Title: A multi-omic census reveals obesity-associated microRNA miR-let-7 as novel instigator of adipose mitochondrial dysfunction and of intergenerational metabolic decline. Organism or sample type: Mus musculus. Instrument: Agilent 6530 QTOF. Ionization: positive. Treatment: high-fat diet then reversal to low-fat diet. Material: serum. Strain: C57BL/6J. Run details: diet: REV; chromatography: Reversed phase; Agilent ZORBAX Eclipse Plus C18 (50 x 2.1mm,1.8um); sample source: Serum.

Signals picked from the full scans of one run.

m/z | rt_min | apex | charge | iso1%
248.883 | 0.87 | 3.5e3 | - | -
384.857 | 0.88 | 2.4e3 | - | -
288.918 | 0.88 | 1.3e3 | - | -
980.767 | 0.89 | 4.0e3 | - | -
1048.751 | 0.89 | 3.5e3 | - | -
514.878 | 0.89 | 2.9e3 | - | -
463.024 | 0.89 | 2.1e3 | - | -
531.012 | 0.89 | 2.0e3 | - | -
598.996 | 0.89 | 1.6e3 | - | -
174.938 | 0.89 | 3.8e3 | - | -
582.865 | 0.89 | 2.3e3 | - | -
228.957 | 0.89 | 2.1e3 | - | -
258.899 | 0.89 | 1.3e3 | - | -
142.947 | 0.90 | 2.4e3 | - | -
177.061 | 0.90 | 1.9e3 | - | -
200.043 | 0.90 | 1.3e3 | - | -
410.856 | 0.90 | 4.2e3 | - | -
342.869 | 0.90 | 3.6e3 | - | -
412.856 | 0.90 | 2.9e3 | - | -
234.895 | 0.90 | 2.5e3 | - | -
148.935 | 0.90 | 2.5e3 | - | -
344.866 | 0.90 | 2.5e3 | - | -
536.804 | 0.90 | 2.2e3 | - | -
538.800 | 0.90 | 1.9e3 | - | -
274.881 | 0.91 | 2.8e3 | - | -
470.812 | 0.91 | 2.0e3 | - | -
460.782 | 0.91 | 1.9e3 | - | -
528.771 | 0.91 | 1.4e3 | - | -
596.755 | 0.91 | 1.3e3 | - | -
210.887 | 0.91 | 1.2e3 | - | -
670.694 | 0.91 | 8.3e2 | - | -
474.773 | 0.91 | 8.1e2 | - | -
152.067 | 0.91 | 3.2e3 | - | -
264.852 | 0.91 | 2.8e3 | - | -
392.794 | 0.91 | 2.7e3 | - | -
266.851 | 0.91 | 2.6e3 | - | -
332.840 | 0.91 | 2.1e3 | - | -
324.809 | 0.91 | 2.0e3 | - | -
458.786 | 0.91 | 1.6e3 | - | -
636.658 | 0.91 | 1.1e3 | - | -
578.697 | 0.91 | 1.0e3 | - | -
634.663 | 0.91 | 9.8e2 | - | -
644.686 | 0.91 | 9.4e2 | - | -
506.716 | 0.91 | 8.9e2 | - | -
340.787 | 0.91 | 7.5e2 | - | -
140.903 | 0.92 | 2.1e3 | - | -
510.709 | 0.92 | 1.1e3 | - | -
508.714 | 0.92 | 1.0e3 | - | -
574.699 | 0.92 | 1.0e3 | - | -
442.724 | 0.92 | 9.2e2 | - | -
398.747 | 0.92 | 9.2e2 | - | -
112.896 | 0.92 | 1.6e3 | - | -
518.744 | 0.92 | 1.4e3 | - | -
380.770 | 0.92 | 1.2e3 | - | -
568.668 | 0.92 | 7.8e2 | - | -
500.684 | 0.92 | 6.9e2 | - | -
468.727 | 0.92 | 6.8e2 | - | -
189.160 | 0.93 | 3.7e3 | - | -
348.080 | 0.93 | 2.5e3 | - | -
382.768 | 0.93 | 1.4e3 | - | -
227.118 | 0.93 | 1.1e3 | - | -
114.894 | 0.93 | 9.9e2 | - | -
384.762 | 0.93 | 9.4e2 | - | -
287.071 | 0.93 | 7.4e2 | - | -
207.012 | 0.95 | 1.4e3 | - | -
169.986 | 0.95 | 3.7e3 | - | -
256.821 | 0.95 | 3.4e3 | - | -
138.907 | 0.95 | 3.3e3 | - | -
98.919 | 0.95 | 2.5e3 | - | -
151.048 | 0.95 | 2.5e3 | - | -
285.905 | 0.95 | 1.4e3 | - | -
164.029 | 0.95 | 1.4e3 | - | -
188.174 | 0.95 | 1.2e3 | - | -
248.999 | 0.95 | 1.1e3 | - | -
227.945 | 0.95 | 1.0e3 | - | -
492.653 | 0.95 | 9.2e2 | - | -
287.899 | 0.95 | 8.9e2 | - | -
167.024 | 0.95 | 8.6e2 | - | -
306.958 | 0.95 | 8.6e2 | - | -
482.829 | 0.95 | 7.4e2 | - | -
918.516 | 0.95 | 7.0e2 | - | -
608.566 | 0.95 | 7.0e2 | - | -
784.440 | 0.95 | 6.9e2 | - | -
148.004 | 0.96 | 3.9e3 | - | -
198.863 | 0.96 | 3.9e3 | - | -
494.842 | 0.96 | 3.7e3 | - | -
221.028 | 0.96 | 3.6e3 | - | -
378.926 | 0.96 | 3.2e3 | - | -
492.846 | 0.96 | 2.2e3 | - | -
372.739 | 0.96 | 2.1e3 | - | -
152.032 | 0.96 | 2.1e3 | - | -
430.697 | 0.96 | 2.1e3 | - | -
258.819 | 0.96 | 1.9e3 | - | -
374.735 | 0.96 | 1.8e3 | - | -
314.781 | 0.96 | 1.7e3 | - | -
316.776 | 0.96 | 1.7e3 | - | -
200.859 | 0.96 | 1.5e3 | - | -
265.111 | 0.96 | 1.4e3 | - | -
88.077 | 0.96 | 1.4e3 | - | -
370.740 | 0.96 | 1.4e3 | - | -
178.061 | 0.96 | 1.3e3 | - | -
312.781 | 0.96 | 1.2e3 | - | -
564.584 | 0.96 | 1.2e3 | - | -
448.666 | 0.96 | 1.1e3 | - | -
510.817 | 0.96 | 1.1e3 | - | -
490.653 | 0.96 | 1.1e3 | - | -
554.796 | 0.96 | 1.0e3 | - | -
846.586 | 0.96 | 1.0e3 | - | -
498.834 | 0.96 | 9.2e2 | - | -
798.414 | 0.96 | 8.9e2 | - | -
390.713 | 0.96 | 8.7e2 | - | -
428.700 | 0.96 | 8.4e2 | - | -
782.444 | 0.96 | 7.6e2 | - | -
668.721 | 0.96 | 7.6e2 | - | -
844.592 | 0.96 | 7.6e2 | - | -
345.862 | 0.96 | 7.4e2 | - | -
552.801 | 0.96 | 7.3e2 | - | -
546.616 | 0.96 | 7.3e2 | - | -
842.595 | 0.96 | 7.2e2 | - | -
204.211 | 0.96 | 7.0e2 | - | -
550.610 | 0.96 | 6.9e2 | - | -
376.928 | 0.96 | 3.4e3 | - | -
177.133 | 0.96 | 3.3e3 | - | -
214.059 | 0.96 | 2.7e3 | - | -
127.039 | 0.96 | 2.6e3 | - | -
85.029 | 0.96 | 2.5e3 | - | -
97.029 | 0.96 | 2.1e3 | - | -
159.076 | 0.96 | 1.7e3 | - | -
102.056 | 0.96 | 1.7e3 | - | -
98.983 | 0.96 | 1.4e3 | - | -
69.034 | 0.96 | 1.0e3 | - | -
441.074 | 0.96 | 1.0e3 | - | -
488.658 | 0.96 | 9.1e2 | - | -
512.812 | 0.96 | 8.7e2 | - | -
860.566 | 0.96 | 7.6e2 | - | -
343.859 | 0.96 | 6.9e2 | - | -
221.186 | 0.97 | 3.2e3 | - | -
126.022 | 0.97 | 2.1e3 | - | -
163.060 | 0.97 | 2.0e3 | - | -
74.061 | 0.97 | 1.1e3 | - | -
330.755 | 0.97 | 9.8e2 | - | -
434.693 | 0.97 | 9.6e2 | - | -
99.045 | 0.97 | 9.1e2 | - | -
325.114 | 0.97 | 7.2e2 | - | -
446.670 | 0.97 | 1.2e3 | - | -
365.108 | 0.97 | 1.0e3 | - | -
610.760 | 0.97 | 8.6e2 | - | -
102.089 | 0.98 | 1.0e3 | - | -
548.608 | 0.98 | 8.9e2 | - | -
394.903 | 0.98 | 7.7e2 | - | -
151.144 | 0.98 | 4.2e3 | - | -
292.199 | 0.98 | 3.1e3 | - | -
496.840 | 0.98 | 2.2e3 | - | -
323.002 | 0.98 | 2.0e3 | - | -
125.020 | 0.98 | 1.3e3 | - | -
76.075 | 0.98 | 1.0e3 | - | -
122.064 | 0.99 | 2.2e3 | - | -
314.778 | 0.99 | 1.6e3 | - | -
316.112 | 0.99 | 1.3e3 | - | -
388.713 | 0.99 | 1.3e3 | - | -
272.795 | 0.99 | 1.2e3 | - | -
390.709 | 0.99 | 9.1e2 | - | -
254.149 | 0.99 | 8.5e2 | - | -
334.944 | 0.99 | 7.9e2 | - | -
319.972 | 0.99 | 7.1e2 | - | -
449.078 | 1.00 | 3.6e3 | - | -
83.022 | 1.00 | 3.5e3 | - | -
276.118 | 1.00 | 1.9e3 | - | -
103.039 | 1.00 | 1.5e3 | - | -
301.174 | 1.00 | 1.3e3 | - | -
212.839 | 1.00 | 1.2e3 | - | -
157.094 | 1.00 | 1.1e3 | - | -
253.128 | 1.00 | 1.1e3 | - | -
334.117 | 1.00 | 9.2e2 | - | -
270.798 | 1.00 | 8.1e2 | - | -
185.959 | 1.00 | 7.0e2 | - | -
200.069 | 1.00 | 2.5e3 | - | -
493.038 | 1.00 | 1.8e3 | - | -
152.027 | 1.00 | 1.5e3 | - | -
158.041 | 1.00 | 1.3e3 | - | -
224.099 | 1.00 | 8.8e2 | - | -
258.862 | 1.00 | 8.2e2 | - | -
165.012 | 1.00 | 7.1e2 | - | -
630.938 | 1.00 | 7.1e2 | - | -
90.056 | 1.01 | 2.6e3 | - | -
471.058 | 1.01 | 2.5e3 | 1 | 21
176.041 | 1.01 | 1.9e3 | - | -
515.020 | 1.01 | 1.5e3 | - | -
157.053 | 1.01 | 1.4e3 | - | -
214.055 | 1.01 | 1.3e3 | - | -
133.172 | 1.01 | 7.7e2 | - | -
533.277 | 1.01 | 7.7e2 | - | -
335.099 | 1.01 | 7.2e2 | - | -
129.066 | 1.01 | 7.0e2 | - | -
261.010 | 1.01 | 3.9e3 | - | -
185.040 | 1.01 | 1.9e3 | - | -
285.129 | 1.01 | 1.9e3 | - | -
160.035 | 1.01 | 9.4e2 | - | -
298.100 | 1.01 | 9.3e2 | - | -
295.163 | 1.01 | 8.5e2 | - | -
